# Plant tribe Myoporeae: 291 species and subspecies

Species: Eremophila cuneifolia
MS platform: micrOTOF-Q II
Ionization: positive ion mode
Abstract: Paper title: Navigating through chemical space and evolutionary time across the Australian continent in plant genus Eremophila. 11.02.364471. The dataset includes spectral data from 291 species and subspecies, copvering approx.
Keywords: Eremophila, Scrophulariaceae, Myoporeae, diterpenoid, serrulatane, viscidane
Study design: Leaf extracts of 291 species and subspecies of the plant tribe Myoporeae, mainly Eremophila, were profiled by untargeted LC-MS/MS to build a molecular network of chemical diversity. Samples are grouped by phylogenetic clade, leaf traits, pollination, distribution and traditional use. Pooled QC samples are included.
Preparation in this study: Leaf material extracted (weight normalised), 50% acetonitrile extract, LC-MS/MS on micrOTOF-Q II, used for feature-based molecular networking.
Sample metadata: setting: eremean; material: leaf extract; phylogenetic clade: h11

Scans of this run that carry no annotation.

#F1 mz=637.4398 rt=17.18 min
Major (25-100%)	620.4353, 619.4353, 301.2152, 273.2200, 255.2105, 145.1003
Minor (0-25%)	637.4414, 621.6252, 621.4312, 319.2248, 302.2172, 284.2042, 283.2025, 281.1324, 274.2278, 273.3148, 256.2144, 245.1591, 231.1568, 215.1820, 213.1562, 201.1595, 199.1462, 189.0877, 187.1483, 185.1335, 171.1146, 159.1171, 149.0798, 143.0835, 133.1093, 132.0887, 131.0844, 127.1131, 109.0993, 105.0708

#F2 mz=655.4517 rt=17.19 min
Major (25-100%)	655.4526, 637.4455, 620.4371, 619.4325, 301.2155, 273.2218, 255.2097
Minor (0-25%)	638.4503, 621.4380, 601.4056, 319.2280, 302.2193, 299.2026, 283.1990, 274.2244, 256.2139, 255.2957, 245.1554, 232.1419, 231.1478, 200.1575, 199.1481, 187.1471, 185.1281, 171.1167, 159.1174, 157.1015, 149.0600, 145.1007, 131.0844, 127.1085, 119.0931, 113.0951, 109.1000, 105.0683, 71.0838

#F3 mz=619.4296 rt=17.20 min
Major (25-100%)	619.4380, 301.2162, 255.2142
Minor (0-25%)	603.7957, 601.4388, 599.3591, 319.2868, 283.2076, 274.2220, 273.2241, 269.2144, 245.1611, 215.1843, 199.1490, 173.1436, 171.1171, 161.0621, 159.1452, 159.1132, 145.1006, 143.0856, 135.1240, 135.0400, 133.0984, 131.0844, 119.0904, 105.0717, 97.0997, 65.0406

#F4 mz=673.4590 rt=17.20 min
Major (25-100%)	620.4349, 619.4330, 301.2183, 273.2215, 255.2108
Minor (0-25%)	637.5256, 637.4310, 622.4896, 622.4272, 621.4404, 602.4530, 601.4073, 321.2507, 319.2260, 317.2080, 303.2260, 302.2179, 300.1988, 299.1956, 283.2013, 274.2232, 256.2149, 245.1532, 231.1378, 199.1486, 189.0912, 187.1476, 185.1270, 171.1188, 159.1182, 145.0987, 143.0823, 131.0841, 127.1113, 111.1178, 109.0973

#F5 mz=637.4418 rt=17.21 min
Major (25-100%)	620.4375, 619.4328, 301.2150, 273.2204, 255.2102
Minor (0-25%)	637.4391, 621.4341, 319.2315, 302.2199, 299.1997, 283.2035, 275.2271, 274.2240, 256.2119, 245.1514, 231.1345, 201.1609, 199.1477, 189.0909, 187.1484, 185.1330, 173.1291, 171.1148, 159.1159, 157.1029, 149.0584, 145.1019, 143.0856, 131.0848, 127.1117, 113.1295, 109.1010, 105.0700, 95.0825

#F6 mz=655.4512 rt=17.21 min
Major (25-100%)	655.4556, 620.4352, 619.4324, 301.2162, 273.2202, 255.2096
Minor (0-25%)	639.4495, 638.4481, 637.4442, 621.4448, 601.4260, 319.2249, 302.2201, 299.1991, 283.2050, 274.2251, 256.2138, 245.1484, 231.1360, 201.1598, 199.1490, 189.0902, 187.1455, 185.1332, 171.1167, 159.1157, 157.1018, 145.0995, 143.0837, 131.0848, 127.1124, 113.0953, 109.1024, 105.0685

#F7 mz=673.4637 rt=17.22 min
Major (25-100%)	620.4368, 619.4312, 301.2141, 273.2203, 255.2092
Minor (0-25%)	639.4306, 638.4595, 637.4410, 621.4415, 601.4100, 320.2348, 319.2266, 302.2205, 299.1973, 283.2047, 274.2262, 256.2133, 199.1495, 187.1450, 171.1137, 157.0994, 145.1006, 143.0846, 131.0847, 127.1092

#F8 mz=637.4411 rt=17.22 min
Major (25-100%)	620.4385, 619.4321, 301.2155, 273.2212, 255.2093
Minor (0-25%)	637.4498, 621.4379, 320.2233, 319.2246, 302.2212, 283.2055, 275.2253, 274.2242, 256.2168, 245.1532, 231.1372, 213.1623, 200.1497, 199.1479, 189.0893, 187.1472, 185.1321, 171.1180, 159.1183, 157.1041, 149.0613, 146.1024, 145.1012, 143.0851, 132.0906, 131.0862, 127.1121, 109.1002, 105.0685, 71.0836, 69.0698

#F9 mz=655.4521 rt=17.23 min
Major (25-100%)	655.4526, 637.4482, 620.4387, 619.4340, 301.2155, 273.2206, 255.2103
Minor (0-25%)	638.4457, 621.4368, 601.4166, 573.4310, 320.2276, 319.2280, 302.2212, 299.2039, 283.2048, 274.2245, 256.2158, 245.1517, 201.1644, 199.1472, 189.0892, 187.1463, 185.1311, 171.1150, 159.1167, 157.1014, 149.0602, 146.1054, 145.1010, 143.0865, 131.0849, 127.1126, 111.1150, 109.1005, 105.0686

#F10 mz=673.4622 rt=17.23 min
Major (25-100%)	620.4344, 619.4334, 301.2162, 273.2204, 255.2109
Minor (0-25%)	637.4375, 621.4406, 573.4123, 320.2264, 319.2265, 317.2138, 302.2200, 299.1981, 283.2023, 274.2256, 256.2183, 231.1369, 199.1438, 187.1454, 171.1179, 159.1161, 145.1005, 131.0845, 127.1092, 109.1059

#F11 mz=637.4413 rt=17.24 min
Major (25-100%)	620.4360, 619.4340, 301.2144, 273.2206, 255.2103
Minor (0-25%)	637.4417, 621.4440, 601.4407, 319.2241, 302.2193, 299.1998, 283.2021, 274.2247, 256.2158, 245.1529, 231.1378, 200.1513, 199.1469, 189.0893, 187.1496, 185.1319, 171.1145, 159.1145, 157.1007, 149.0574, 146.1036, 145.1008, 143.0848, 132.0871, 131.0853, 127.1109, 113.0966, 111.1148, 109.1011, 105.0684, 71.0848

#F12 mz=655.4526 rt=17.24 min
Major (25-100%)	655.4543, 637.4437, 620.4359, 619.4321, 301.2151, 273.2214, 255.2101
Minor (0-25%)	639.4464, 638.4475, 621.4354, 601.4194, 320.2213, 319.2275, 302.2166, 299.1968, 283.2073, 274.2225, 256.2134, 245.1533, 231.1370, 199.1470, 189.0899, 187.1471, 185.1323, 173.1302, 171.1143, 159.1167, 157.0993, 149.0591, 145.1020, 143.0841, 131.0854, 127.1122, 113.1309, 109.1004, 105.0726

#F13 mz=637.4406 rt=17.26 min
Major (25-100%)	620.4344, 619.4325, 301.2155, 273.2207, 255.2099
Minor (0-25%)	637.4467, 621.4452, 601.4227, 319.2274, 302.2157, 283.2053, 274.2245, 256.2126, 245.1549, 231.1362, 201.1614, 199.1474, 189.0906, 187.1486, 185.1340, 171.1168, 159.1156, 157.1039, 149.0587, 145.1003, 143.0828, 132.0900, 131.0844, 127.1135, 113.1309, 111.1172, 109.1017, 105.0676

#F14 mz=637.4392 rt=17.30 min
Major (25-100%)	620.4360, 619.4337, 301.2158, 273.2206, 255.2102
Minor (0-25%)	637.4440, 621.4351, 320.2329, 319.2267, 302.2174, 299.2066, 283.2094, 275.2241, 274.2227, 256.2109, 245.1560, 231.1395, 201.1639, 200.1481, 199.1448, 189.0899, 187.1463, 185.1316, 173.1329, 171.1168, 159.1169, 157.0997, 149.0602, 146.1019, 145.1009, 143.0903, 132.0883, 131.0840, 127.1131, 109.1015, 105.0693

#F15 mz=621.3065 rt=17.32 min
Major (25-100%)	619.4329, 285.0766
Minor (0-25%)	603.2997, 563.4467, 301.2671, 301.2169, 287.2712, 287.0745, 286.0771, 283.2163, 274.2089, 273.2182, 256.2279, 255.2109, 235.1718, 199.1331, 159.1144, 157.0965, 145.0986, 137.1326, 131.0852, 128.0962, 127.1082, 122.0629

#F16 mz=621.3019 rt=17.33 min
Major (25-100%)	285.0758
Minor (0-25%)	619.4366, 604.2864, 603.3167, 586.2898, 584.4363, 466.2746, 365.2373, 301.2166, 286.0779, 283.2100, 274.2226, 273.2212, 261.1720, 255.2101, 238.2128, 230.0347, 199.1840, 199.1438, 187.1465, 185.1338, 169.1626, 163.0717, 157.0995, 145.1029, 135.1189, 133.0995, 131.0832, 106.0770

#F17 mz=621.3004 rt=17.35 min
Major (25-100%)	285.0761
Minor (0-25%)	619.6375, 619.4487, 603.2853, 555.3658, 547.1589, 543.3392, 411.2529, 302.3090, 302.2353, 301.2798, 301.2078, 287.1520, 286.0870, 283.1514, 274.2306, 273.2201, 256.2127, 255.2095, 229.0892, 219.1509, 199.1481, 159.1158, 147.1378, 145.1003, 131.0855

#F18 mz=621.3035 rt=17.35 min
Major (25-100%)	619.4243, 285.0756
Minor (0-25%)	619.5173, 603.3020, 585.3083, 302.2197, 301.2154, 299.1961, 287.2364, 287.0920, 286.0757, 284.2149, 274.2197, 273.2225, 256.2030, 255.2117, 235.1506, 219.1421, 219.0276, 203.1741, 199.1491, 187.1519, 171.1181, 159.1170, 145.0988, 135.1145, 131.0855, 127.1103, 109.1058, 105.0695

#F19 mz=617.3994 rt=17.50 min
Major (25-100%)	301.2136, 274.2321, 273.2208, 255.2103
Minor (0-25%)	581.3652, 365.2308, 330.2168, 329.2022, 320.2221, 319.2248, 317.2198, 302.2151, 299.1913, 289.2089, 283.2018, 271.2100, 265.1384, 263.1733, 257.2282, 256.2159, 245.1526, 230.1529, 201.1611, 200.1616, 189.0912, 187.1429, 177.1093, 159.1111, 151.0816, 145.0996, 131.0810, 127.1344, 127.1106, 109.1012, 105.0673, 83.0973

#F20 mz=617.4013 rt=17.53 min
Major (25-100%)	319.2304, 302.2154, 301.2136, 273.2167, 255.2101, 245.1531
Minor (0-25%)	599.5112, 581.3725, 366.2693, 365.2293, 347.2193, 329.2137, 320.2228, 317.2136, 303.2157, 299.2010, 283.1991, 274.2234, 256.2115, 255.2835, 227.1429, 199.1459, 189.1646, 189.0927, 187.1465, 177.0841, 175.0787, 173.1346, 159.1154, 145.1029, 135.1158, 131.0840, 127.1130, 109.0994, 105.0659, 83.0513

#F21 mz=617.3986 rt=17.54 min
Major (25-100%)	301.2172, 273.2200, 255.2108, 245.1529
Minor (0-25%)	599.3821, 581.4429, 366.2337, 365.2263, 348.2191, 347.2329, 329.2034, 320.2298, 319.2219, 318.2204, 317.2119, 302.2171, 300.2129, 299.1983, 283.2046, 275.2354, 274.2216, 256.2199, 255.2787, 246.1556, 229.1491, 199.1472, 190.0928, 189.0913, 187.1476, 163.0687, 159.1165, 145.1019, 131.0822, 127.1116, 113.1161, 109.1036

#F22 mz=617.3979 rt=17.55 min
Major (25-100%)	365.2268, 319.2257, 302.2215, 301.2164, 273.2207, 255.2111
Minor (0-25%)	581.3864, 348.2398, 347.2249, 329.1987, 321.2306, 317.1965, 289.2043, 283.2054, 274.2290, 273.2781, 271.2043, 269.2242, 256.2160, 253.2100, 245.1484, 233.1631, 219.1357, 217.1559, 199.1455, 189.1122, 175.0775, 173.1308, 171.1159, 149.0606, 145.0974, 135.1184, 131.0870, 127.1112, 109.1023, 105.0700

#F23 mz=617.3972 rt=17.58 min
Major (25-100%)	302.2222, 301.2154, 273.2188
Minor (0-25%)	599.3896, 581.3978, 365.2265, 347.2251, 330.2666, 329.2505, 320.2258, 319.2301, 302.2951, 284.2148, 283.2062, 281.1331, 274.2263, 271.2108, 263.1722, 263.1282, 256.2124, 255.2112, 245.1579, 241.1726, 231.1273, 199.1399, 189.0935, 187.1469, 157.0982, 149.0522, 145.1011, 133.1023, 131.0865, 127.1085, 109.1014, 83.0853, 83.0506

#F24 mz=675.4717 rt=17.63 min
Major (25-100%)	622.4451, 621.4451, 303.2354, 301.2176, 273.2202
Minor (0-25%)	640.4656, 639.4853, 623.5751, 623.4525, 619.4527, 604.4362, 603.4405, 324.2154, 321.2484, 320.2390, 319.2293, 307.2653, 305.2136, 304.2304, 303.2981, 302.2177, 286.2167, 285.2222, 274.2216, 261.1898, 257.2210, 256.2087, 255.2507, 255.2056, 201.1707, 199.1490, 173.1327, 159.1165, 146.1006, 145.1057, 143.0825

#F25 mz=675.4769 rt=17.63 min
Major (25-100%)	622.4579, 621.4558, 301.2158, 273.2214
Minor (0-25%)	640.4603, 639.4563, 624.4235, 623.4301, 620.4548, 619.4382, 604.5421, 604.4458, 603.4388, 323.2611, 320.2345, 319.2766, 319.2253, 305.2191, 303.2297, 302.2838, 302.2174, 286.2222, 285.2170, 283.2018, 275.2380, 274.2242, 257.2322, 255.2102, 215.1682, 207.1355, 201.1597, 199.1380, 149.0619, 145.1000, 127.1109, 109.0976

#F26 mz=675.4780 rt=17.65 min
Major (25-100%)	622.4460, 621.4468, 301.2151, 273.2191
Minor (0-25%)	640.4651, 639.4539, 623.4615, 604.4404, 603.5084, 603.4369, 585.4362, 319.2260, 304.2293, 303.2278, 302.2174, 285.2220, 283.2073, 275.2350, 274.2247, 257.2256, 256.2097, 255.2098, 247.1760, 245.1524, 189.0931, 187.1450, 171.1169, 149.0575, 146.1026, 145.1024, 143.0834, 133.1021, 131.0862, 127.1101, 109.1062, 105.0692

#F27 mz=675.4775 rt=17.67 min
Major (25-100%)	622.4514, 621.4495, 303.2286, 301.2151, 273.2202
Minor (0-25%)	640.4559, 639.4632, 623.4631, 620.4525, 605.4536, 604.4370, 603.4373, 321.2362, 319.2333, 304.2316, 302.2232, 285.2780, 285.2195, 283.2003, 275.2362, 274.2228, 257.2275, 256.2160, 255.2110, 247.1675, 229.1674, 205.1223, 201.1559, 187.1463, 159.1137, 145.1002, 131.0845, 127.1132, 111.1125, 109.1007, 105.0730

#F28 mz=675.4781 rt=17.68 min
Major (25-100%)	622.4506, 621.4492, 301.2137, 273.2205
Minor (0-25%)	639.4587, 623.5281, 623.4471, 620.4389, 604.5386, 604.4374, 603.4391, 585.4302, 321.2321, 319.2287, 315.1862, 305.2076, 304.2346, 303.2330, 302.2198, 285.2222, 275.2369, 274.2238, 258.2271, 257.2284, 256.2114, 255.2157, 199.1525, 171.1023, 149.0572, 145.1004, 133.1215, 133.0955, 131.0830, 127.1141, 109.1012, 81.0693

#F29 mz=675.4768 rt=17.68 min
Major (25-100%)	622.4522, 621.4529, 301.2178, 273.2184
Minor (0-25%)	640.4813, 639.4579, 623.4485, 620.4206, 605.4432, 604.4383, 603.4344, 585.4285, 321.2318, 320.2297, 319.2290, 304.2344, 303.2281, 302.2156, 286.2206, 285.2208, 283.2058, 275.2331, 274.2251, 257.2278, 256.2263, 255.2110, 247.1739, 245.1594, 219.1369, 189.0879, 173.1309, 149.0647, 145.1025, 127.1129, 109.1003, 105.0691

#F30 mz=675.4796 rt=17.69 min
Major (25-100%)	622.4484, 621.4461, 301.2176, 273.2190
Minor (0-25%)	640.4301, 639.4564, 623.4473, 620.4854, 619.4288, 604.4446, 603.4350, 585.4368, 319.2228, 304.2349, 303.2300, 302.2259, 286.2190, 285.2132, 275.2403, 274.2260, 258.2283, 257.2402, 255.2717, 255.2099, 247.1650, 245.1544, 199.1484, 175.1473, 163.0920, 149.0612, 147.1255, 145.0994, 131.0871, 127.1133, 123.1171, 109.0984

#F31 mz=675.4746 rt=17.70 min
Major (25-100%)	622.4496, 621.4490, 301.2145, 273.2200
Minor (0-25%)	640.4642, 639.4703, 623.5538, 623.4495, 620.4448, 605.4382, 604.5205, 604.4363, 603.4375, 397.2291, 321.2402, 320.2359, 319.2234, 304.2328, 303.2288, 302.2176, 289.2093, 286.2217, 285.2243, 275.2365, 274.2227, 257.2274, 256.2169, 255.2097, 247.1745, 189.0895, 185.1467, 163.0706, 145.0996, 131.0842, 127.1132, 109.0978

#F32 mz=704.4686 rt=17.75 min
Major (25-100%)	652.4154, 651.4245, 315.1957, 301.2158, 273.2173
Minor (0-25%)	670.5950, 670.4449, 669.4463, 654.4202, 653.4223, 651.5262, 649.4149, 351.2119, 333.2040, 325.2334, 321.2283, 317.2142, 302.2139, 299.2148, 290.2091, 288.1971, 255.2112, 249.1694, 245.1685, 220.1416, 215.1773, 211.0992, 199.1388, 185.1300, 177.1210, 171.1591, 171.1278, 145.1022

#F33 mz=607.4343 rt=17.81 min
Major (25-100%)	607.4407
Minor (0-25%)	589.4166, 301.2215, 299.2030, 274.2936, 274.2238, 273.2156, 271.2072, 269.1801, 267.1426, 255.2139, 252.2080, 215.1909, 215.1461, 199.1504, 177.0871, 171.1171, 170.9395, 163.1490, 159.1134, 159.0662, 158.1043, 152.0815, 147.0752, 145.1012, 143.0850, 131.0855, 121.1061, 105.0693, 102.0357

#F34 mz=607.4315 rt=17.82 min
Major (25-100%)	607.4346, 273.2170
Minor (0-25%)	589.4534, 319.2191, 315.1874, 301.2091, 289.2144, 272.2170, 271.2060, 256.2106, 255.2071, 253.2030, 209.1714, 199.1490, 197.1289, 187.1429, 171.1397, 171.1165, 161.0948, 159.1159, 159.0779, 157.1084, 145.1014, 133.1230, 131.0853, 125.0907, 119.0823, 91.0553

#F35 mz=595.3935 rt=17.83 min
Major (25-100%)	301.2130, 273.2187, 259.1634, 255.2095
Minor (0-25%)	468.3819, 417.2876, 319.2284, 303.2046, 302.2139, 298.1934, 291.2524, 277.2249, 277.1837, 274.2221, 260.1724, 259.1946, 256.2151, 241.1680, 229.1749, 215.1413, 199.1454, 191.1048, 187.1441, 171.1163, 159.1189, 151.0760, 145.1009, 131.0898, 127.1124, 123.1140, 109.1056, 105.0698, 81.0773

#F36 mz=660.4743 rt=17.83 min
Major (25-100%)	608.4433, 607.4335, 301.2134, 273.2250
Minor (0-25%)	625.3641, 609.4329, 607.6053, 589.4639, 589.4194, 571.4816, 562.5312, 337.2404, 319.2361, 308.2954, 307.2117, 305.3044, 302.2163, 289.2167, 287.1973, 274.2235, 272.2057, 271.2033, 256.2045, 255.2103, 254.2649, 253.1892, 161.0936, 145.0974, 127.1161, 69.0635

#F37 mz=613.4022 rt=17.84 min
Major (25-100%)	301.2140, 273.2222, 255.2076
Minor (0-25%)	613.4058, 595.3627, 594.5034, 594.4163, 593.4119, 320.2416, 319.2226, 307.2143, 302.2221, 289.2050, 283.2074, 278.1905, 277.1769, 275.2097, 274.2267, 260.1733, 259.1700, 257.2185, 256.2256, 243.1037, 231.1777, 201.1366, 199.1512, 193.1687, 187.1570, 172.1376, 171.1203, 151.0726, 149.1304, 145.1007, 131.0896, 127.1102, 109.1008

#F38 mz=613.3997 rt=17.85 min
Major (25-100%)	319.2272, 302.2127, 301.2129, 273.2227, 259.1672, 255.2085
Minor (0-25%)	595.4310, 594.4426, 593.4177, 577.4552, 563.7986, 451.3392, 373.7154, 320.2323, 319.2959, 277.2247, 277.1826, 274.2177, 260.1707, 256.2221, 255.2681, 243.0944, 231.1345, 217.1524, 214.1715, 199.1474, 191.1118, 187.1483, 171.1113, 159.1182, 149.1371, 145.0989, 131.0835, 127.1123, 109.1005, 81.0736

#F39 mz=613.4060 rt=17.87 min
Major (25-100%)	301.2156, 273.2227, 255.2123
Minor (0-25%)	613.4124, 595.4452, 594.4191, 593.4069, 577.4011, 559.3896, 502.3855, 320.2317, 319.3101, 319.2279, 302.2163, 299.1923, 274.2196, 260.1739, 259.1713, 256.2212, 245.1509, 243.1039, 231.1851, 199.1463, 187.1507, 185.1270, 177.0892, 159.1180, 157.1001, 149.1285, 145.0968, 143.0874, 132.0915, 131.0862, 127.1102, 113.1309, 79.0633

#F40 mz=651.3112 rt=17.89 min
Major (25-100%)	315.0836, 273.2173
Minor (0-25%)	649.3652, 635.4276, 633.3030, 617.3760, 586.2923, 551.4117, 317.2068, 316.0954, 302.2134, 301.2136, 299.1959, 297.1826, 259.1356, 255.2060, 227.1885, 178.1409, 171.1177, 145.1034, 143.0870, 107.0918, 83.0839
